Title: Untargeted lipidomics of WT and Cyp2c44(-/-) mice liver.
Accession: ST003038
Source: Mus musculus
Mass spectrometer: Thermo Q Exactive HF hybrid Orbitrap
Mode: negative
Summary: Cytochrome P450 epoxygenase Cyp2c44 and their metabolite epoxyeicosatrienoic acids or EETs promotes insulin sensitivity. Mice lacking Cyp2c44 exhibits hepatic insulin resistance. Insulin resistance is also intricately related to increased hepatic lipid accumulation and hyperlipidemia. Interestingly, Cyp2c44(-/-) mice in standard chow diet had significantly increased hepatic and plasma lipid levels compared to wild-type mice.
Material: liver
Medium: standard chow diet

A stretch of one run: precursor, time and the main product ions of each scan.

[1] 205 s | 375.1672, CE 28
strong (>30%): 375.166 329.161 215.141 177.825 143.072 136.114 112.986 97.066 87.009 61.988

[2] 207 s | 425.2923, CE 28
strong (>30%): 365.269 311.168 300.972 295.266 215.071 112.986 99.926 59.014
medium (5-30%): 395.375 107.142

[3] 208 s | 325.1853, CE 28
strong (>30%): 325.185
weak (<5%): 307.228 300.956 297.705 281.253 279.233 215.958 215.939 168.989 59.014

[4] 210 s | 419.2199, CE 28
strong (>30%): 302.670 300.958 100.934 97.067 87.009 83.959 61.988 59.014 57.035
medium (5-30%): 82.918

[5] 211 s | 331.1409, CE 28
strong (>30%): 331.137 217.274 140.097 116.930 112.986 99.045 87.009 72.005 59.014
medium (5-30%): 97.066

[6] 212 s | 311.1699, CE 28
strong (>30%): 311.170
weak (<5%): 293.212 183.012

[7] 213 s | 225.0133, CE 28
strong (>30%): 112.986 68.995
weak (<5%): 207.102 181.124 181.087 137.098

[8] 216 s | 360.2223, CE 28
strong (>30%): 360.222
medium (5-30%): 213.904
weak (<5%): 300.969 199.178 112.986 106.981 79.957

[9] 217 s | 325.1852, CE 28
strong (>30%): 325.185
medium (5-30%): 281.226
weak (<5%): 307.229 279.232 227.180 215.018 214.997 197.029 168.990 59.014

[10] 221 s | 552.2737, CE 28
strong (>30%): 552.274 327.234 61.988
medium (5-30%): 425.868 300.978 283.243 277.219 152.996 112.986 78.959

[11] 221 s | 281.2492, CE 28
strong (>30%): 281.251
weak (<5%): 245.153 237.187 144.850 100.933 76.886

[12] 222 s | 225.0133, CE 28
strong (>30%): 112.986 68.995
weak (<5%): 181.124 163.113 137.097 57.035

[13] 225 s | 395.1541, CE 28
strong (>30%): 395.154 377.144 116.929 100.934 99.926
medium (5-30%): 391.122 373.111 320.073 115.921 84.938

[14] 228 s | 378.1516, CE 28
strong (>30%): 378.152 360.141 295.229 99.926 61.988
medium (5-30%): 300.978 109.139 100.934 83.969

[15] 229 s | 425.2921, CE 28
strong (>30%): 425.286 379.183 300.968 212.862 112.986 59.014
medium (5-30%): 407.320 381.340 68.995 61.988

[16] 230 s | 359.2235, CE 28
strong (>30%): 359.219 217.077 141.056 112.986 97.066 87.009 83.050 71.050 61.988 59.014

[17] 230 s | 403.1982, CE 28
strong (>30%): 403.195 300.973 112.986 87.009 68.995 61.988
medium (5-30%): 115.098 95.021 61.936 50.930

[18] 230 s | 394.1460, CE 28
strong (>30%): 377.146 116.929 115.921 100.934 99.926
medium (5-30%): 394.146 332.145 323.058 99.933 61.988

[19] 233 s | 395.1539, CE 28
strong (>30%): 395.154 116.929 99.926
medium (5-30%): 391.123 377.143 320.072 300.962 115.921 100.934 84.939

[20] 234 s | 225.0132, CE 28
strong (>30%): 112.986 68.995
medium (5-30%): 137.097
weak (<5%): 181.124 87.009 59.014

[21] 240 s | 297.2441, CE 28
strong (>30%): 297.244
weak (<5%): 213.103

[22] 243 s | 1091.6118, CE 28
strong (>30%): 524.279 327.233
medium (5-30%): 525.283 283.243 214.049
weak (<5%): 524.368 214.982

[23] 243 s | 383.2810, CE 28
strong (>30%): 383.278
medium (5-30%): 365.270 347.259 337.274 333.876 300.954 112.986 59.014
weak (<5%): 347.329 206.227

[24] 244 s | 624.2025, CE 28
strong (>30%): 624.203 152.996 112.986 78.959 61.988
medium (5-30%): 606.193 196.894 179.892 141.960 68.995

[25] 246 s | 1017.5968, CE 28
strong (>30%): 524.279 327.234
medium (5-30%): 525.284 283.243 214.049
weak (<5%): 328.237 229.196 214.927

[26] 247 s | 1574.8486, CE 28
strong (>30%): 524.279 217.282
medium (5-30%): 653.397 257.304 246.169 186.186

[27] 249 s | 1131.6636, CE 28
strong (>30%): 588.331 528.310 303.234
medium (5-30%): 589.335 529.311 304.239 259.244
weak (<5%): 300.983 242.079

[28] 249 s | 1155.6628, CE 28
strong (>30%): 612.331 588.331 552.312 528.311 327.233 303.234
medium (5-30%): 283.243 259.243 242.081 224.071

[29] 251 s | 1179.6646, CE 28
strong (>30%): 612.332 552.310 327.234
medium (5-30%): 553.313 552.409 300.982 283.243 224.069 213.084 213.060

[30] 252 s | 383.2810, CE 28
strong (>30%): 383.277 347.260
medium (5-30%): 365.271 339.291 337.279 321.281 300.970 112.986 87.009 59.014

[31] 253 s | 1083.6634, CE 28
strong (>30%): 564.331 504.310 279.233
medium (5-30%): 280.236
weak (<5%): 565.337 505.317

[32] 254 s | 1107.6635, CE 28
strong (>30%): 588.329 564.331 528.312 504.311 303.234 279.233
medium (5-30%): 819.100 529.314 259.243 242.081

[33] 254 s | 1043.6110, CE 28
strong (>30%): 524.279
medium (5-30%): 525.282 327.234 283.244 196.038 78.959
weak (<5%): 214.049 140.012

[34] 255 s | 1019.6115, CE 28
strong (>30%): 500.279 303.234
medium (5-30%): 501.282 304.237 259.243 214.049

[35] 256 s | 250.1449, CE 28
strong (>30%): 250.145
weak (<5%): 185.883

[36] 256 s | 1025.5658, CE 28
strong (>30%): 524.279 500.279 303.234
medium (5-30%): 525.284 501.282 327.234 283.244 196.038 140.012 78.959

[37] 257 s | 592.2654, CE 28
strong (>30%): 524.279 327.233
medium (5-30%): 592.263 525.282 300.971 283.243 196.038 140.012 78.959 61.988

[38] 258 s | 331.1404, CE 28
strong (>30%): 331.140 267.123 113.061 112.986 99.046 87.009 59.014 57.035
medium (5-30%): 97.030 90.055

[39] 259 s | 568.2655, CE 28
strong (>30%): 500.278 303.234
medium (5-30%): 568.261 507.319 281.240 280.237 259.243 112.986 61.988 59.014

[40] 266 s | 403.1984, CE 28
strong (>30%): 403.202 112.986 87.009 59.014 57.035
medium (5-30%): 308.039 159.066 124.964 113.061 97.066

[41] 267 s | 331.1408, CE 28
strong (>30%): 331.138 300.958 267.126 112.986 99.046 97.065 87.009 72.974 59.014 57.035

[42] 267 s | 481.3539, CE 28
strong (>30%): 481.358
medium (5-30%): 437.367 395.317 300.975 189.191 120.911 112.986 87.009 61.988 59.014

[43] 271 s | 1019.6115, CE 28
strong (>30%): 500.279 303.234
medium (5-30%): 501.283 259.243 196.038
weak (<5%): 304.237 214.050 78.959

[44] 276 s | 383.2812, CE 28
strong (>30%): 383.276
medium (5-30%): 347.259 321.281 309.244 300.952 297.244 145.098 112.986 87.009 59.014

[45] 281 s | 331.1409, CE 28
strong (>30%): 331.139 300.980 198.234 179.173 112.986 99.045 87.009 59.014 57.035 54.924

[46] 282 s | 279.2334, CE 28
strong (>30%): 279.233
weak (<5%): 195.943

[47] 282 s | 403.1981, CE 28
strong (>30%): 403.198 112.986 87.009 57.035
medium (5-30%): 345.749 245.271 235.938 121.872 113.061 99.045

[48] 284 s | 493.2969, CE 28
strong (>30%): 493.294
medium (5-30%): 342.183 341.179 273.114 214.900 112.986 61.988 57.035
weak (<5%): 208.074 97.065

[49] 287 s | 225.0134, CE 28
strong (>30%): 112.986 68.995
medium (5-30%): 137.097
weak (<5%): 181.160 181.124 181.086 163.114 87.009

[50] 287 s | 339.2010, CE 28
strong (>30%): 339.201
weak (<5%): 183.013

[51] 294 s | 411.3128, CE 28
strong (>30%): 393.300 365.307 300.956 112.986 87.009 60.948 59.014 57.035

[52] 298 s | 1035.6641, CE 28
strong (>30%): 540.332 480.310 255.233
weak (<5%): 541.335 481.315 256.237

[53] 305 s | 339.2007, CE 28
strong (>30%): 339.201
weak (<5%): 321.243 300.952 184.020 183.013

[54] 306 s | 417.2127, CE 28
strong (>30%): 417.212
medium (5-30%): 300.961 289.054 112.986 59.014 57.035
weak (<5%): 351.306 242.097 126.938 68.994

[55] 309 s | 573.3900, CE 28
strong (>30%): 513.370 288.293
medium (5-30%): 573.390 289.297
weak (<5%): 112.986

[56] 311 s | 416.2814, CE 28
strong (>30%): 387.108 300.979 300.947 248.147 113.061 112.986 87.008 59.014

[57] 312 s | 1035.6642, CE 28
strong (>30%): 540.332 480.310 255.233
medium (5-30%): 224.070
weak (<5%): 541.335 481.315 256.236

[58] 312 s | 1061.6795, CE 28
strong (>30%): 566.347 540.332 506.326 480.310 281.249 255.233
medium (5-30%): 282.253 224.070
weak (<5%): 567.350 242.080

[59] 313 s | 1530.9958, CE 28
strong (>30%): 540.331 480.310 255.233
medium (5-30%): 224.070
weak (<5%): 541.334 481.315 256.236

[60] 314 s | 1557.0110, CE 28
strong (>30%): 566.345 540.332 480.309 281.249 255.233
medium (5-30%): 506.326 481.312 300.957 224.070
weak (<5%): 282.253

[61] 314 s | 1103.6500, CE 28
strong (>30%): 112.986
medium (5-30%): 608.328 480.309 300.957 255.233 213.022
weak (<5%): 540.332 145.051 113.024

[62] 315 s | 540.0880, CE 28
strong (>30%): 480.310 255.233
medium (5-30%): 224.070

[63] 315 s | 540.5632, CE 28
strong (>30%): 480.310 255.233
medium (5-30%): 481.314 256.236 224.070

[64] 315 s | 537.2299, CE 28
strong (>30%): 479.374 300.955 213.023 102.028 93.930 59.014
medium (5-30%): 101.026 68.079

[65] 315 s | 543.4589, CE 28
strong (>30%): 483.319 258.242 257.240 256.237 255.233
medium (5-30%): 482.316 481.314 226.075 224.069 78.959

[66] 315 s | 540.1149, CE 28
strong (>30%): 480.310 255.233
medium (5-30%): 224.070

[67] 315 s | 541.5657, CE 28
strong (>30%): 481.314 256.237 255.233
medium (5-30%): 482.317 480.311 257.239 224.070
weak (<5%): 225.073 78.959

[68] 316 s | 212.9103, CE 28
strong (>30%): 168.990
medium (5-30%): 169.088
weak (<5%): 169.124 151.113 139.113 125.098

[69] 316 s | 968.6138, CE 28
strong (>30%): 473.283
medium (5-30%): 474.286

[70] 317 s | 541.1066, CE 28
strong (>30%): 481.314 480.310 256.237 255.233
medium (5-30%): 224.070
weak (<5%): 78.959

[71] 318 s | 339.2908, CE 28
strong (>30%): 339.291
weak (<5%): 300.966

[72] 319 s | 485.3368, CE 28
strong (>30%): 288.293
medium (5-30%): 485.334 289.296

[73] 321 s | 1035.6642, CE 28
strong (>30%): 540.332 480.310 255.233
medium (5-30%): 541.333 481.314 452.277 300.976 256.236 224.070
weak (<5%): 300.935

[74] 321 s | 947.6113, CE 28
strong (>30%): 452.279 255.233
medium (5-30%): 453.282 256.236 196.038
weak (<5%): 78.959

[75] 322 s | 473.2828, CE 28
strong (>30%): 473.283
weak (<5%): 300.980 300.947 212.895 212.870 143.072 112.986 87.009 61.988 57.035

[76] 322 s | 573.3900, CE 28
strong (>30%): 513.370 288.293
medium (5-30%): 573.391 514.374 289.296 224.070
weak (<5%): 78.959

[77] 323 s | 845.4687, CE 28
strong (>30%): 530.154 471.081 443.087 427.091 292.010 264.015 169.008 141.013 138.997 125.018

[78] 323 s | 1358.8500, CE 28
strong (>30%): 452.279 255.233
medium (5-30%): 453.283 300.963 196.038
weak (<5%): 452.351 256.236

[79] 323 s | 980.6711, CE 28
strong (>30%): 452.279 255.233
medium (5-30%): 453.282 256.236 196.038
weak (<5%): 78.959

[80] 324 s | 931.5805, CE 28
strong (>30%): 478.294 452.279 281.249 255.233
medium (5-30%): 871.513 282.252 256.237 196.037
weak (<5%): 479.298 453.285

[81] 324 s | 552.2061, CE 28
strong (>30%): 552.204 255.234 152.996 78.959
medium (5-30%): 452.277 205.931 196.894 141.960 99.926 61.988

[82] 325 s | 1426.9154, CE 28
strong (>30%): 452.278 255.233
medium (5-30%): 973.626 453.280 256.237 196.038
weak (<5%): 300.970

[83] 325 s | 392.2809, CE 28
strong (>30%): 300.963
medium (5-30%): 256.234 136.506 113.240 87.367 74.526

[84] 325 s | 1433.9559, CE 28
strong (>30%): 452.280 255.233
medium (5-30%): 1129.616 980.672 656.659 497.095 225.258

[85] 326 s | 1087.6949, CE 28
strong (>30%): 566.347 506.326 281.249
medium (5-30%): 507.330 282.253 224.070
weak (<5%): 567.350

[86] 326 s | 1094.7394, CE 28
strong (>30%): 573.390 566.348 513.370 506.326 288.293 281.249
medium (5-30%): 452.279 282.251 255.232 224.070

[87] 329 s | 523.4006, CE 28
strong (>30%): 523.403
medium (5-30%): 505.395 479.414 461.403 299.261 112.986 73.029 59.014
weak (<5%): 437.370 87.009

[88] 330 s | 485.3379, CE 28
strong (>30%): 485.337 288.293
medium (5-30%): 289.297 196.038
weak (<5%): 78.959

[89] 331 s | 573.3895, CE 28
strong (>30%): 513.370 288.293
medium (5-30%): 573.390 514.373 289.297 224.069 213.794 112.986 68.995 61.988

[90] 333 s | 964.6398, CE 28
strong (>30%): 485.339 478.295 288.293 281.249
medium (5-30%): 486.341 479.299 282.252 213.210 196.038 78.959

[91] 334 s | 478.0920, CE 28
strong (>30%): 281.249
medium (5-30%): 196.038
weak (<5%): 140.012 78.959

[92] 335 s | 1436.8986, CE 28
strong (>30%): 478.295 281.249
medium (5-30%): 1395.875 1122.261 872.045 775.177 313.890 219.896 196.038

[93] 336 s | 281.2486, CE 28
strong (>30%): 281.249
weak (<5%): 281.323 281.148 281.103

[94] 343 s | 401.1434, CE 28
strong (>30%): 401.143 116.929 100.934 99.926
medium (5-30%): 383.132 115.921 84.939
weak (<5%): 397.113 253.018 127.957

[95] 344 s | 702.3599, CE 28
strong (>30%): 401.143 255.233 116.929 99.926
medium (5-30%): 642.378 480.311 402.146 135.082 115.921 100.934

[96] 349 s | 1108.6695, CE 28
strong (>30%): 599.321 283.265
medium (5-30%): 600.325 315.049 241.012 152.996
weak (<5%): 419.260 78.959

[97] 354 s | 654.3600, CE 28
strong (>30%): 377.143 116.929
medium (5-30%): 378.146 255.233 115.921 100.934 99.926
weak (<5%): 359.133 256.238 84.939

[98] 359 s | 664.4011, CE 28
strong (>30%): 275.086 140.005 125.018 124.010
medium (5-30%): 362.156 303.082 259.091 141.013 98.007 57.976

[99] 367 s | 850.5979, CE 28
strong (>30%): 508.341 327.234 283.266
medium (5-30%): 509.345 284.270
weak (<5%): 328.237

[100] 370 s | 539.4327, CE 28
strong (>30%): 539.436 59.014
medium (5-30%): 481.431 479.282 477.434 284.268 283.265 255.234 89.024 57.035
